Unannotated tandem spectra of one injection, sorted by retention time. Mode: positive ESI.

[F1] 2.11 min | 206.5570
m/e,INTENSITY
195.051,100.0
149.073,34.0
167.975,34.0
149.942,33.0
164.984,32.0
105.032,31.4
170.983,29.9
187.057,29.9
204.050,28.9
133.095,27.8
179.004,26.8
103.962,25.8
119.022,25.3
150.032,24.7
197.013,24.7
144.995,24.2
116.015,23.7
145.074,22.7

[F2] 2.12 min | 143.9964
m/e,INTENSITY
84.959,100.0
143.997,80.7
125.095,69.7
110.036,44.5
133.043,37.4
104.010,36.8
131.963,32.3
114.953,31.0
137.009,30.3
122.021,27.7
131.082,25.2
141.982,23.9
85.009,11.6
117.974,3.2

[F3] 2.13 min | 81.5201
m/e,INTENSITY
79.034,100.0
79.020,39.5

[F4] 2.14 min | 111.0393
m/e,INTENSITY
88.023,100.0
97.030,90.4
87.005,89.1
109.016,75.3
99.011,68.5
89.030,35.6

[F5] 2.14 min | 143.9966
m/e,INTENSITY
122.022,100.0
114.026,69.1
125.987,69.1
102.970,68.2
118.052,60.0
84.960,55.5
143.997,54.5
104.010,51.8
134.028,51.8
79.053,50.0
79.950,50.0
100.076,48.2
140.985,46.4
83.034,45.5
125.096,41.8
139.985,40.9
103.957,14.6
92.000,10.0

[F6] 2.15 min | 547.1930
m/e,INTENSITY
337.105,100.0
233.078,25.4
338.107,22.1
446.080,15.8
125.010,13.7
509.503,13.5
545.224,13.2
337.155,11.5
339.118,11.2
504.208,11.2
321.046,10.8
205.126,10.6
389.017,9.6
414.956,9.3
520.167,9.3
545.351,9.1
267.036,8.6
524.488,8.6

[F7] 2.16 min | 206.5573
m/e,INTENSITY
195.049,100.0
160.987,77.0
186.044,75.0
179.000,60.0
165.951,59.0
164.998,58.0
105.035,57.0
140.904,55.0
189.044,55.0
89.062,52.0
174.070,51.0
197.011,51.0
139.976,49.0
162.006,47.0
176.098,47.0
100.038,43.0
160.926,43.0
204.128,38.0

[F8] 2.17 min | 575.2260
m/e,INTENSITY
337.104,100.0
365.132,95.5
338.106,32.9
183.062,30.1
367.138,30.1
407.042,30.1
323.269,28.5
553.978,26.8
206.024,25.6
233.088,25.2
341.246,24.4
310.027,23.2
172.095,22.4
382.842,21.5
475.360,19.9
519.215,19.9
391.987,19.5
416.058,19.5

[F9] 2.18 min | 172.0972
m/e,INTENSITY
155.109,100.0
172.100,80.9
113.104,46.5
143.999,40.1
153.089,39.5
119.083,37.6
128.999,36.9
125.993,35.7
132.005,35.7
111.081,34.4
127.024,34.4
131.951,34.4
129.035,33.1
87.046,32.5
155.145,32.5
122.025,31.8
129.996,31.8
105.031,31.2

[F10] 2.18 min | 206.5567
m/e,INTENSITY
178.999,100.0
105.033,63.5
187.079,51.4
195.051,48.7
197.049,48.0
180.019,45.9
195.976,43.9
197.010,42.6
195.120,39.9
185.045,36.5
128.983,32.4
101.980,29.7
184.064,25.7
205.033,25.7
149.094,25.0
204.049,23.6

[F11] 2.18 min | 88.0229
m/e,INTENSITY
88.023,100.0

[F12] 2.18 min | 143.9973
m/e,INTENSITY
84.961,100.0
104.019,76.1
122.021,76.1
82.941,75.0
125.992,74.0
120.943,63.6
103.953,57.3
131.962,50.0
84.042,43.8
126.100,43.8
107.090,38.5
122.912,38.5
124.997,35.4
127.077,35.4
101.948,34.4
121.962,28.1

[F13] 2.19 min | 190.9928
m/e,INTENSITY
167.979,100.0
130.084,61.2
139.982,47.8
105.982,44.9
168.975,42.8
166.984,34.7
84.962,26.5
168.009,25.3
151.018,22.4
151.052,22.4
151.962,21.6
149.959,20.8
179.071,20.8
98.956,20.0
131.096,19.6
144.954,19.2
121.968,18.8
162.005,18.0

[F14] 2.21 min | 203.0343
m/e,INTENSITY
143.996,100.0
96.866,68.2
171.110,63.6
179.105,58.0
163.064,54.2
144.100,53.3
185.026,53.3
115.998,52.3
186.006,51.4
130.082,47.7
185.088,43.9
199.050,43.9
144.988,43.0
95.049,41.1
160.173,41.1
141.091,40.2
162.008,40.2
101.947,38.3

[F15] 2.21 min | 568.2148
m/e,INTENSITY
337.104,100.0
254.097,35.1
365.141,23.9
338.108,22.6
339.120,17.0
226.114,16.8
418.028,16.6
330.057,15.7
264.893,14.3
172.101,13.2
437.073,12.1
255.284,11.9
359.435,11.9
366.138,11.2
377.064,11.2
240.994,11.0
248.023,11.0
163.075,10.7

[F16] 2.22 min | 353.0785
m/e,INTENSITY
151.111,100.0
267.020,94.8
178.999,75.3
303.177,72.7
160.990,71.4
234.109,70.1
195.173,66.2
247.013,66.2
330.205,66.2
133.086,64.9
332.011,63.6
295.043,62.4
351.186,62.4
101.059,61.0
213.110,61.0
221.078,59.7
249.259,59.7
306.997,59.7

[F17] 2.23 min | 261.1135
m/e,INTENSITY
204.035,100.0
230.084,86.3
192.979,79.4
259.110,76.7
243.138,75.3
137.060,68.5
221.998,60.3
224.095,60.3
236.980,58.9
239.109,57.5
249.026,54.8
95.082,53.4
161.997,52.0
230.150,46.6
222.058,45.2
180.949,43.8
217.067,41.1
143.999,39.7

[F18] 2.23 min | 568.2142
m/e,INTENSITY
337.104,100.0
251.125,20.1
172.094,19.7
254.099,16.7
338.114,15.9
105.035,15.3
241.081,14.9
339.134,12.6
428.096,11.8
448.928,11.8
319.100,11.6
293.020,11.4
412.102,11.2
522.060,11.0
265.009,10.8
410.985,10.6
476.327,10.6
197.022,10.4

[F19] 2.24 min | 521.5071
m/e,INTENSITY
337.103,100.0
179.998,87.6
386.742,68.0
172.095,61.9
475.104,60.8
337.149,59.8
257.139,56.7
507.501,56.7
105.035,55.7
376.956,55.7
211.060,54.6
507.660,54.6
158.992,53.6
160.989,53.6
472.555,52.6
194.005,50.5
233.076,50.5
311.068,50.5

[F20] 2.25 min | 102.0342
m/e,INTENSITY
88.023,100.0
79.017,70.3
91.028,24.8
97.026,12.9
84.962,10.7
84.011,10.2
100.034,9.6
89.024,7.8
88.109,4.5
79.060,3.7

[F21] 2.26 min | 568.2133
m/e,INTENSITY
337.105,100.0
338.118,45.6
276.981,21.6
507.432,21.3
557.756,20.7
466.099,20.1
172.098,18.2
337.182,17.9
307.084,17.6
357.011,17.6
353.085,17.3
412.307,17.3
405.153,17.0
464.126,16.7
160.987,15.8
229.083,15.8
251.130,15.5
260.934,15.2

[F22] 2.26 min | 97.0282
m/e,INTENSITY
87.006,100.0

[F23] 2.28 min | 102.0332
m/e,INTENSITY
88.023,100.0
79.019,72.9
97.028,32.5
84.959,24.0
100.034,17.5
89.020,17.0
91.026,12.1

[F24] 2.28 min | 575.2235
m/e,INTENSITY
365.141,100.0
337.107,93.9
366.134,44.7
261.114,37.1
233.081,28.9
338.896,26.8
407.074,22.9
254.988,22.1
444.683,22.1
334.140,21.4
212.991,20.4
237.026,20.4
368.962,20.4
473.662,20.4
548.037,20.0
448.107,19.3
457.923,19.3
105.039,18.6

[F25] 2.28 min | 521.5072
m/e,INTENSITY
337.101,100.0
507.486,99.1
365.141,70.5
195.059,63.5
464.983,58.3
288.065,53.9
267.159,53.0
454.948,53.0
312.975,52.2
105.071,51.3
160.987,50.4
355.207,50.4
373.013,48.7
515.471,48.7
168.977,46.9
230.083,46.9
293.138,46.1
173.077,42.6

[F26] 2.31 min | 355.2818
m/e,INTENSITY
355.282,100.0
179.003,59.6
334.893,50.3
230.032,44.7
236.072,42.6
287.967,41.8
300.065,39.0
98.971,37.6
175.042,36.9
257.152,34.7
249.189,34.0
297.224,33.3
270.978,32.6
286.077,32.6
173.103,31.2
315.234,31.2
353.358,31.2
267.055,30.5

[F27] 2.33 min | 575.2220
m/e,INTENSITY
365.135,100.0
261.122,46.2
337.106,34.1
338.106,25.7
291.032,25.3
233.109,24.9
511.426,24.5
528.064,24.5
261.102,23.7
283.176,22.9
172.092,22.1
265.136,22.1
435.088,21.7
203.147,21.3
233.079,20.9
430.109,20.5
482.430,20.1
455.133,19.7

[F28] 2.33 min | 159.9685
m/e,INTENSITY
159.968,100.0
125.099,82.2
97.969,65.6
141.086,61.1
149.016,61.1
142.082,58.9
148.054,57.8
137.991,52.2
143.996,52.2
125.006,51.1
131.971,50.0
135.980,43.3
113.964,41.1
147.117,35.5
143.082,22.2

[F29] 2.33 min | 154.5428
m/e,INTENSITY
109.100,100.0
105.036,96.7
119.087,75.8
137.097,67.0
114.051,60.4
101.948,52.7
143.053,51.7
113.963,46.1
143.077,46.1
125.961,43.9
97.991,41.7
143.001,36.3
116.052,35.2
105.088,13.2
119.858,5.5

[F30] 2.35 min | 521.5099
m/e,INTENSITY
150.967,100.0
507.504,89.9
395.938,68.7
518.528,67.7
239.162,64.6
98.046,63.6
323.084,63.6
515.783,60.6
424.828,59.6
319.925,58.6
499.003,58.6
247.932,57.6
244.946,52.5
178.999,51.5
370.974,51.5
423.035,51.5
452.042,51.5
499.509,51.5

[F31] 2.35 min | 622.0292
m/e,INTENSITY
622.029,100.0
279.159,45.4
167.932,42.8
479.997,42.1
309.164,40.8
250.988,39.5
417.089,37.5
401.978,36.8
457.048,36.8
557.010,36.2
263.862,35.5
161.992,34.9
489.122,34.9
540.047,34.9
620.279,34.9
329.083,33.5
370.997,32.2
428.968,32.2

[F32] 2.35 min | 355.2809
m/e,INTENSITY
355.280,100.0
325.102,38.3
259.959,29.6
188.111,28.3
293.033,25.7
195.957,25.2
281.983,25.2
295.050,22.2
331.211,21.3
285.171,20.4
175.047,20.0
317.203,18.7
269.926,18.3
296.053,18.3
181.082,17.8
160.988,17.4
307.032,17.4
249.039,17.0

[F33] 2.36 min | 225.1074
m/e,INTENSITY
130.085,100.0
142.977,66.7
200.796,45.7
143.039,39.5
185.069,38.9
217.076,38.3
189.132,35.8
150.108,34.6
167.996,32.7
141.957,30.9
208.234,30.9
170.059,29.6
85.083,29.0
173.133,27.8
201.151,27.8
105.031,27.1
109.069,27.1
98.030,26.5

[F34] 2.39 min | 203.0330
m/e,INTENSITY
143.998,100.0
162.008,80.5
130.087,78.7
144.107,68.9
177.017,40.2
156.150,35.4
159.984,35.4
167.106,35.4
157.999,33.5
180.020,31.1
181.128,30.5
181.053,29.9
110.011,28.7
169.116,28.7
139.071,27.4
100.076,26.2
185.126,24.4
84.956,23.8

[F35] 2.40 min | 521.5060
m/e,INTENSITY
507.498,100.0
417.658,85.3
207.100,76.9
296.210,75.8
368.103,68.4
386.476,67.4
365.176,66.3
427.096,66.3
442.995,66.3
418.983,64.2
500.002,62.1
436.840,60.0
248.920,57.9
360.929,56.8
348.097,53.7
499.007,53.7
321.919,52.6
478.908,52.6

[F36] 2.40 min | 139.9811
m/e,INTENSITY
139.983,100.0
95.078,24.6
116.964,18.2
108.958,17.3
82.027,15.6
121.973,13.0
98.953,12.7
134.014,11.3
118.885,6.6

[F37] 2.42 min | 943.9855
m/e,INTENSITY
409.864,100.0
115.036,82.6
799.310,82.6
943.991,80.4
823.794,70.7
389.056,67.4
403.430,66.3
866.276,66.3
416.188,59.8
623.868,58.7
497.054,57.6
576.128,53.3
668.961,53.3
555.593,52.2
834.953,52.2
518.912,51.1
526.384,51.1
362.873,48.9

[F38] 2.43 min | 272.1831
m/e,INTENSITY
272.185,100.0
97.064,73.6
242.057,70.3
193.007,67.0
202.105,64.8
236.081,62.6
157.996,61.5
186.101,61.5
114.089,60.4
176.019,53.9
251.038,53.9
212.904,50.5
244.097,50.5
248.011,49.4
208.940,48.3
220.877,39.6
266.081,38.5
175.070,37.4

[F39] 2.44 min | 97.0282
m/e,INTENSITY
97.028,100.0
97.101,87.9

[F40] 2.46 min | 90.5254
m/e,INTENSITY
88.024,100.0
79.016,46.9
87.977,15.1

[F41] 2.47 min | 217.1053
m/e,INTENSITY
105.033,100.0
217.106,68.1
204.062,36.2
202.040,35.1
201.052,33.0
97.064,30.8
130.964,30.3
106.040,29.2
149.106,27.6
205.999,27.6
199.940,26.0
200.025,25.4
179.000,24.9
199.168,23.8
208.044,22.7
163.021,19.5
195.054,19.5
197.010,19.5

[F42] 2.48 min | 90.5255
m/e,INTENSITY
88.023,100.0
79.017,60.9
87.902,22.2
89.019,18.0

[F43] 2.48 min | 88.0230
m/e,INTENSITY
79.522,100.0

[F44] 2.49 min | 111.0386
m/e,INTENSITY
88.021,100.0
79.018,82.1
97.030,72.9
82.051,47.9
99.026,43.6
99.011,42.8
100.038,42.1
102.979,42.1
100.010,37.1
87.002,35.7
77.998,35.0
100.991,33.6

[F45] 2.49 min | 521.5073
m/e,INTENSITY
498.495,100.0
365.143,93.6
313.035,66.1
519.326,66.1
442.112,57.8
446.378,57.8
327.084,56.0
431.004,54.2
335.042,52.3
202.122,51.4
331.062,50.4
227.944,49.5
309.153,48.6
337.109,48.6
432.479,48.6
443.061,48.6
152.939,45.9
244.886,45.9

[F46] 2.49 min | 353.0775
m/e,INTENSITY
285.061,100.0
156.953,68.8
349.121,59.4
146.175,58.3
183.213,58.3
269.041,57.3
201.080,56.2
223.880,56.2
307.087,55.2
331.214,53.1
210.048,47.9
283.025,47.9
312.086,47.9
229.905,46.9
351.210,46.9
174.106,45.8
260.953,44.8
172.092,43.8

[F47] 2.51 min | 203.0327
m/e,INTENSITY
162.006,100.0
164.109,71.8
97.992,59.2
186.128,59.2
161.004,58.3
111.136,55.3
130.083,55.3
107.049,54.3
127.075,51.5
88.100,49.5
159.062,49.5
117.000,48.5
184.839,48.5
137.056,47.6
144.990,46.6
155.958,45.6
164.023,41.7
187.098,39.8

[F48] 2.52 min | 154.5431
m/e,INTENSITY
140.018,100.0
113.026,82.9
96.028,79.0
105.034,79.0
99.976,69.7
144.032,64.5
95.086,54.0
113.094,51.3
112.979,35.5
81.869,27.6
109.846,18.4

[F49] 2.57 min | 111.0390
m/e,INTENSITY
88.023,100.0
97.027,48.5
106.033,36.4
108.020,31.6
97.009,29.0
79.015,25.1
87.006,25.1
99.013,22.9
99.965,21.2
108.043,19.5
100.867,18.2
94.030,14.7
79.082,13.9
91.030,12.5
109.025,11.3
90.057,10.4
99.881,7.4

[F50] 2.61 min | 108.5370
m/e,INTENSITY
88.027,100.0
80.945,70.2
99.978,52.2
97.027,25.4

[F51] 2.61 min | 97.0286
m/e,INTENSITY
97.079,100.0

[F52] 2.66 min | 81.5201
m/e,INTENSITY
79.018,100.0
79.522,21.5

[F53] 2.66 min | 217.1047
m/e,INTENSITY
217.103,100.0
105.034,80.2
197.018,52.5
183.106,38.3
194.949,35.9
177.033,32.3
165.808,30.9
207.059,30.9
160.997,28.6
97.992,27.7
164.892,24.9
215.021,23.5
151.987,23.0
204.046,23.0
170.972,22.6
133.964,22.1
177.934,22.1
180.014,21.7

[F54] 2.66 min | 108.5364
m/e,INTENSITY
97.026,100.0
87.001,48.7
106.033,42.9
88.022,33.3
97.990,24.4

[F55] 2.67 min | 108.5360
m/e,INTENSITY
97.033,100.0
100.022,86.2

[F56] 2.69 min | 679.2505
m/e,INTENSITY
365.136,100.0
337.108,37.0
366.141,14.8
367.138,13.0
338.112,8.8
190.990,6.4
366.178,5.5
285.056,5.4
281.112,5.3
221.146,5.2
587.937,5.1
645.552,5.0
421.078,4.9
339.114,4.9
323.022,4.8
499.047,4.7
223.093,4.5
231.065,4.5

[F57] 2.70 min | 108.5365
m/e,INTENSITY
97.028,100.0
96.009,98.6
106.033,95.9
98.022,86.3
79.016,76.7
86.024,74.0
89.019,42.5
86.999,38.4

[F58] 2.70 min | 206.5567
m/e,INTENSITY
105.032,100.0
195.052,59.3
164.997,39.7
162.012,37.2
79.893,36.7
125.986,29.6
160.992,29.6
204.058,28.6
199.016,26.6
197.007,26.1
183.003,25.1
123.972,24.6
175.081,21.1
165.086,18.6
153.966,18.1
185.992,18.1
150.064,16.1
105.077,12.1

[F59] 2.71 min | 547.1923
m/e,INTENSITY
337.104,100.0
338.111,25.9
396.990,10.5
467.056,10.0
371.081,9.7
485.154,9.4
233.078,9.3
335.119,9.3
515.385,9.1
412.093,9.0
356.955,8.7
371.425,8.7
438.012,8.7
186.106,8.0
299.281,8.0
389.747,8.0
509.494,8.0
526.977,8.0

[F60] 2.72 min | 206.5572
m/e,INTENSITY
105.033,100.0
181.005,37.7
164.994,34.9
195.016,33.7
107.045,32.6
144.003,32.6
105.049,31.4
195.053,30.9
125.983,29.7
197.008,29.7
184.005,29.2
200.970,28.6
184.985,28.0
193.966,25.1
160.985,24.6
162.088,20.0
205.050,20.0
84.960,18.9

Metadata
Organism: Homo sapiens
MS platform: maXis (Bruker Daltonics maXis series)
Preparation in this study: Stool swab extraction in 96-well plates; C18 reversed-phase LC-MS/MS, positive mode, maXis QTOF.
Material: human stool
Project: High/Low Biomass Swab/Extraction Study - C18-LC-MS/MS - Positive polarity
